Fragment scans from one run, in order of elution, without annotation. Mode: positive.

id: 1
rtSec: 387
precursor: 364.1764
mz_values: [91.0555,117.0611,117.0714,118.0686,127.0551,129.0795,130.0516,130.0589,131.0498,135.0536,143.0713,144.0861,146.0617,147.0723,155.0580,158.0611,159.0657,160.0679,172.0758,172.0954,172.1074,173.0787,200.0740,201.0960,217.0977,217.1159,218.0643,218.0783,219.0895,235.1067,247.1091,259.1324,283.1113,284.1233,320.1421,346.1388]
intensity_values: [228,158,236,114,136,180,169,258,117,155,236,286,236,103,272,772,666,100,613,194,219,178,472,142,999,230,128,502,649,666,191,114,108,114,250,480]

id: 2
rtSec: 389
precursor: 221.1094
mz_values: [89.0365,91.0508,93.0516,93.0605,105.0345,108.0493,115.0525,119.0489,120.0427,121.0514,126.9749,128.0645,130.0675,131.0641,132.0724,134.0625,135.9461,137.0676,138.0339,147.0147,148.0336,148.9832,148.9925,150.9553,158.0605,159.9827,160.0776,161.0660,169.0472,172.9587,174.0779,175.0840,190.0806,202.1097,203.0805,204.0918]
intensity_values: [73,91,67,75,69,71,71,191,158,100,69,75,124,118,71,122,67,69,122,69,82,67,82,67,160,67,78,233,82,67,73,315,67,135,999,95]

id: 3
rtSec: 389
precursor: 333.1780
mz_values: [84.0808,92.0502,117.0727,130.0480,131.0557,144.0967,145.0758,145.1110,146.0756,147.1076,147.1280,165.0093,169.0762,185.1324,186.1210,187.0866,187.0996,187.1269,188.0879,189.1026,190.9617,203.0245,204.1098,204.1141,204.1189,220.1263,221.1336,244.1031,245.1063,269.0332,272.0973,285.9143,300.0894,301.1139,311.9332,317.0995]
intensity_values: [76,68,76,115,76,95,999,98,154,66,83,68,454,76,66,205,78,66,110,78,73,68,117,227,169,66,81,71,68,134,73,68,68,73,95,76]

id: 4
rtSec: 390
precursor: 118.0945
mz_values: [70.1019,99.0293,107.0174,111.9878]
intensity_values: [176,911,882,999]

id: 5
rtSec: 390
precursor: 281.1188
mz_values: [91.0539,98.0931,106.0669,106.9398,121.0244,131.0891,132.0812,133.0983,135.9456,136.0630,136.9530,138.0928,148.9883,149.0234,149.0346,150.0239,153.9540,162.0448,171.0354,173.0513,175.0669,176.0994,179.0266,187.0673,195.9991,197.0307,205.0113,205.0822,219.0595,220.0611,233.1153,234.1097,239.0401,248.9704,279.0927,279.1179]
intensity_values: [145,96,214,80,107,82,85,85,126,135,318,82,104,796,121,85,148,156,96,217,93,82,91,126,156,129,123,91,327,115,99,82,88,99,999,102]

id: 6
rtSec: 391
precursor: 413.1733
mz_values: [120.0647,120.0824,136.0620,137.0659,162.0419,163.0419,189.1068,197.1285,235.0909,267.1030,281.1005,281.1265,281.1426,281.1572,282.1032,282.1171,282.1359,286.1313,329.1498,411.1369]
intensity_values: [61,29,735,84,543,78,20,25,33,22,999,78,35,29,25,43,27,22,38,26]

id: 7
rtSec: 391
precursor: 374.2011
mz_values: [86.0973,90.9476,109.0701,126.0950,129.0551,130.0659,131.9756,136.0765,167.0702,168.0778,168.0961,180.0768,184.0924,185.0678,197.1844,199.1799,205.0975,210.0957,225.0985,226.1010,227.1177,227.1334,229.1172,229.9382,250.1021,286.0956,290.0213,293.1188,302.0576,330.9761,334.9230,339.1978,339.2429,355.0286,357.1663,372.1561]
intensity_values: [376,173,210,204,179,351,191,173,395,999,271,191,204,204,173,173,197,228,185,204,413,179,204,191,204,210,185,204,179,197,204,191,191,197,179,179]

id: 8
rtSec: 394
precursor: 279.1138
mz_values: [118.9450,126.0091,128.0709,129.0725,130.9814,137.9515,144.0838,148.0188,148.9887,149.0238,153.9560,154.0822,154.9613,158.9731,160.9934,169.0771,173.0492,176.9836,176.9929,178.9978,181.0477,183.0359,193.9842,197.0090,199.0935,201.0422,202.9980,203.0550,205.0156,219.0568,219.0733,231.1143,236.9442,238.0477,261.0630,263.1299]
intensity_values: [140,93,101,131,304,123,101,90,148,999,200,123,170,402,120,93,192,649,320,222,159,205,109,252,183,189,156,99,129,616,265,99,118,99,96,104]

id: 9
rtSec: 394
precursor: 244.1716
mz_values: [83.0496,84.0808,85.0287,101.0600,101.0781,107.0697,111.0454,129.0690,130.0727,135.0658,141.0643,143.1098,144.1114,159.9668,160.9872,162.0768,162.1041,162.9784,169.0731,178.0836,182.0770,185.0811,185.0963,185.1157,187.0578,189.0563,194.0776,202.1039,203.0267,213.1217,214.9469,218.9854,225.0618,226.0918,227.1265,228.0965]
intensity_values: [277,30,999,117,33,34,31,34,29,39,28,30,31,59,30,36,33,35,30,31,27,562,103,40,32,31,32,58,33,33,31,27,28,32,39,31]

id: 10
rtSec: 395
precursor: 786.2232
mz_values: [81.0334,118.0853,136.0607,136.0713,136.0925,250.0931,298.1355,331.1238,338.1329,348.0693,348.1094,349.0732,353.1274,359.1304,399.1786,406.0498,439.0607,439.1032,439.2809,440.1046,448.3916,499.3384,512.0347,518.0127,535.1315,559.9340,596.9567,617.8268,618.9574,624.3084,630.6393,637.2766,662.2372,698.0492,768.6437,775.7179]
intensity_values: [37,37,260,98,40,118,37,37,38,779,116,178,47,87,42,38,37,999,37,235,47,38,54,44,54,37,47,42,38,45,47,39,37,50,39,54]

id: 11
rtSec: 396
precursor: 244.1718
mz_values: [83.0512,85.0283,86.0267,86.0339,90.0418,101.0603,101.0686,123.9776,144.1010,145.0969,158.0793,165.0624,169.0353,171.0915,185.0802,185.1146,186.0825,187.0787,194.9829,201.0423,202.1225,208.0789,240.0826]
intensity_values: [104,999,33,35,22,148,59,21,59,35,20,22,22,22,489,52,56,22,25,21,26,20,22]

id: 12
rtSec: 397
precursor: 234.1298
mz_values: [94.0392,100.0296,103.0577,107.0507,119.0721,125.0007,126.1277,128.9682,131.0521,133.9473,151.0739,160.0640,164.9702,167.0944,168.1329,170.0997,173.9850,175.0244,175.0765,175.0872,176.9842,177.0005,177.0860,184.1090,188.1086,188.1355,188.1565,189.1140,190.9723,193.0256,193.0362,195.0577,198.9985,204.0903,213.0904,232.1627]
intensity_values: [227,288,197,182,257,227,204,204,394,227,204,242,356,197,333,235,220,212,318,242,424,189,272,265,999,250,204,325,212,386,189,212,197,303,204,204]

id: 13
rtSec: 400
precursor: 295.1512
mz_values: [84.0447,91.0538,103.0541,120.0811,121.0839,130.0503,131.0460,143.0705,149.0599,149.0785,166.0871,166.1071,167.0884,186.0935,186.1191,187.0940,232.0967,278.1039,279.1088]
intensity_values: [240,47,241,999,73,115,25,21,37,21,476,59,98,121,23,29,214,209,30]

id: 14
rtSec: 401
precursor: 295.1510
mz_values: [84.0444,85.0603,91.0550,103.0535,103.0748,107.0496,120.0807,121.0849,130.0497,131.0508,143.0733,149.0590,166.0877,167.0917,168.0793,186.0921,187.0920,232.0996,278.1028,295.1486]
intensity_values: [143,20,23,149,23,49,999,80,96,77,34,27,504,50,27,145,34,108,82,21]

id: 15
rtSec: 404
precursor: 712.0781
mz_values: [86.0995,128.1064,129.1055,157.0942,159.0740,173.1293,174.1274,201.1239,201.1453,209.0804,226.0573,228.1355,282.2068,287.1244,300.1875,305.0849,315.1706,332.1859,339.2062,357.2039,360.1611,374.1729,379.0449,393.1609,402.1951,418.2025,428.2498,457.2651,469.2435,510.3068,555.9926,569.9288,577.6439,611.0724,612.8220,702.5540]
intensity_values: [262,235,272,212,157,999,244,626,207,147,157,654,166,147,184,184,226,147,166,193,184,170,152,166,216,180,157,157,253,161,152,166,157,157,166,175]

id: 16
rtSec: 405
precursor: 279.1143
mz_values: [84.9590,98.0355,116.0678,118.9469,121.0278,130.0510,130.0640,135.9420,136.9563,149.0227,153.9559,154.0822,158.9678,159.9672,163.9727,167.0806,171.0349,171.0419,174.9879,176.9835,177.0058,177.9835,179.0028,179.0143,179.0614,183.0356,186.0479,200.0023,202.0441,206.0435,217.0527,219.0669,236.0367,238.0465,242.1840,270.0986]
intensity_values: [66,78,111,107,119,105,70,76,199,999,189,66,66,70,72,72,109,109,76,554,107,88,121,74,74,115,78,105,72,68,121,119,72,105,68,66]

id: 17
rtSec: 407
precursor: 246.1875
mz_values: [85.0283,86.0330,115.0541,156.1432,187.0964,187.1274,188.1023,227.1126]
intensity_values: [999,81,24,20,315,34,39,21]

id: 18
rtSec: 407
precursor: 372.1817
mz_values: [98.1052,130.0849,135.0458,141.0715,142.0259,143.0732,158.0936,163.0370,165.0723,168.0819,168.1051,180.0806,181.0796,181.0843,181.0892,182.0948,182.1121,195.0957,208.0724,209.0821,210.0954,225.1046,225.1333,226.1045,227.0907,237.1009,253.1594,263.1051,308.1299,308.1436,309.1505,310.1626,323.9952,354.1456,354.1748,355.1467]
intensity_values: [28,26,41,26,27,47,41,30,45,96,26,381,40,64,53,73,46,46,105,165,163,267,45,46,32,26,30,28,41,52,41,34,27,999,122,127]

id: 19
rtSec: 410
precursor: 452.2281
mz_values: [107.0634,121.0750,137.0461,144.0803,151.0644,154.0613,154.0870,171.0912,173.0151,192.9447,193.0830,204.0693,205.0899,206.0986,218.0951,219.1349,227.1011,229.0060,231.0923,232.1047,233.1094,234.1074,234.1249,236.0061,249.1292,250.1185,263.1408,286.1396,306.0783,308.1039,317.1622,320.1408,337.1483,379.1796,384.8970,390.0122]
intensity_values: [159,247,142,217,138,226,247,564,159,167,351,217,669,769,451,142,205,146,343,828,932,171,213,159,230,618,142,142,201,481,155,163,167,999,142,176]

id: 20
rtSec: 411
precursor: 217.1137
mz_values: [91.0527,93.9309,101.0765,105.0314,106.9905,108.9502,118.9419,120.0429,121.0548,122.9842,131.9774,138.0317,144.0831,145.0963,149.9845,156.0686,158.9755,158.9929,162.0904,162.9940,163.1289,164.9857,165.0251,167.0845,169.0074,171.0554,173.1138,174.9951,176.9812,177.0005,177.0120,187.1373,194.9957,198.0129,203.9591,204.9485]
intensity_values: [148,129,53,163,120,57,91,134,100,120,158,129,999,110,91,134,153,134,110,120,110,191,124,148,124,115,62,287,291,134,253,158,134,86,158,143]

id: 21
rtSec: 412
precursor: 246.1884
mz_values: [84.0800,85.0287,86.0309,144.1027,187.0975,188.0974]
intensity_values: [21,999,40,74,331,31]

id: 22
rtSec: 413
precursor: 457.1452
mz_values: [84.0808,99.0476,120.0866,129.9942,142.0715,144.9838,171.1255,172.0419,172.0865,183.1496,199.1022,202.1181,206.0545,211.0997,215.1198,216.0726,216.0864,218.1028,231.0305,242.0720,243.0869,243.1011,253.0571,289.0211,295.1010,300.9678,359.1151,359.1434,388.8776,414.1075,415.0790,439.1050,439.1472,440.1079,442.7851,457.1514]
intensity_values: [160,166,160,182,160,166,177,199,817,326,166,204,221,226,160,215,337,182,166,177,574,215,182,166,188,166,193,602,166,386,210,999,188,237,166,381]

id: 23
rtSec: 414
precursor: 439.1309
mz_values: [84.0794,91.0586,95.0514,97.1010,99.0019,102.0747,110.0714,118.0653,129.1021,166.0394,170.0558,172.0904,191.9870,194.0947,195.1069,200.0830,201.1183,204.9858,217.0764,221.0858,221.1541,224.1051,224.1189,225.1031,226.0911,255.0676,284.0046,288.1213,313.0833,322.9187,341.1235,379.1701,398.9554,419.4632,427.7874,432.9161]
intensity_values: [476,634,539,476,492,523,808,476,460,460,444,856,444,460,492,745,460,492,729,523,444,507,476,444,777,555,492,539,476,507,999,523,476,507,761,523]

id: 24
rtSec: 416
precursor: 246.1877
mz_values: [84.0782,85.0283,85.0818,86.0418,86.0968,87.0929,89.0279,102.9707,124.0407,125.1068,130.9787,132.1041,144.1059,144.9709,146.1529,147.0779,151.0757,154.9843,166.9658,167.0726,168.1012,173.1420,176.9862,177.9794,177.9917,185.9665,187.0965,188.1017,189.0731,194.0947,202.9874,207.0820,213.9068,214.1017,219.0510,236.1049]
intensity_values: [119,999,53,40,228,34,33,46,37,36,34,77,50,39,39,39,52,34,46,44,34,39,39,37,34,46,360,93,33,44,39,40,47,46,36,42]

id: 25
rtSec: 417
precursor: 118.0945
mz_values: [72.9435,95.8740,99.0948,102.0546,105.0399,114.8965]
intensity_values: [484,97,97,338,999,435]

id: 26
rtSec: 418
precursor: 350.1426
mz_values: [79.0545,86.0053,89.0393,91.0535,91.0607,96.0494,106.0655,107.0666,107.0797,114.0015,114.0373,114.0507,117.0571,118.0660,119.0504,121.0094,137.0428,137.0712,146.0599,147.0248,147.0462,160.0434,162.0348,164.0546,165.0723,174.0544,175.0605,192.0482,193.0518,211.0720,215.0493,259.0873,305.0966,333.0947]
intensity_values: [104,29,22,87,43,24,999,59,23,83,95,26,22,120,32,45,52,25,81,53,21,339,48,108,39,359,50,397,46,148,67,37,81,39]

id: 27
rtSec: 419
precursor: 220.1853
mz_values: [72.9343,91.0556,102.0469,107.0475,107.0586,118.0420,119.0623,131.0515,131.0610,132.9959,135.0641,136.9565,146.9646,147.9834,154.0784,155.0643,155.1234,159.9691,161.0960,161.1204,162.0986,163.0918,163.9747,173.9991,174.1364,175.0892,176.0811,176.9824,177.9631,178.1469,181.0621,190.9998,196.0039,202.0550,203.0834,210.0954]
intensity_values: [114,92,80,105,83,80,157,129,77,98,111,95,95,89,80,89,80,151,999,145,227,83,83,95,92,80,117,464,83,105,89,80,92,86,80,80]

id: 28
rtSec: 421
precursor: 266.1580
mz_values: [79.0530,80.9411,84.0439,84.0814,85.0291,86.0304,86.0390,105.0333,105.0612,121.0666,121.0783,123.0464,126.0916,127.0146,130.0481,136.0658,137.0654,144.1046,146.0770,151.1303,161.1329,162.0651,176.9699,179.9752,181.9902,202.0833,203.0703,203.1118,204.0685,204.9792,207.0658,207.0914,207.1106,239.1442,249.0855,264.1629]
intensity_values: [34,28,41,45,999,24,25,129,29,26,26,54,24,25,48,26,47,82,27,26,27,30,27,51,34,38,25,31,32,32,509,90,35,25,45,46]

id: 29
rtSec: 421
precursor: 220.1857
mz_values: [84.0485,84.9590,91.0513,105.0650,115.0525,123.9469,125.0589,125.9575,128.0605,132.9711,133.0117,133.9580,134.0590,135.0427,137.0712,144.9672,149.9620,149.9864,151.9614,153.9569,155.1062,160.0621,161.0938,161.1007,161.1252,162.0144,163.1055,167.0627,169.0751,178.9569,180.0830,184.9658,190.9681,195.0000,202.1094,208.9720]
intensity_values: [94,141,124,176,219,103,146,137,141,124,120,99,99,171,129,111,124,99,124,124,116,154,999,780,107,150,129,99,133,116,99,120,141,120,107,129]

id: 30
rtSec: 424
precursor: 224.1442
mz_values: [77.0394,79.0571,79.0666,81.0665,84.0471,84.1018,90.0461,91.0548,92.0605,93.0692,93.0821,95.9910,99.0811,102.0469,103.0390,103.0592,105.0443,107.0475,110.0764,114.9655,119.0504,120.0564,121.0666,122.0691,123.0843,128.0172,132.9570,136.9887,149.0505,155.0681,155.9807,163.0390,165.0542,165.0872,165.9822,214.0658]
intensity_values: [78,72,75,83,83,67,67,857,75,554,139,83,86,89,100,64,128,70,103,83,150,131,248,153,86,86,70,70,67,72,70,92,999,164,75,75]
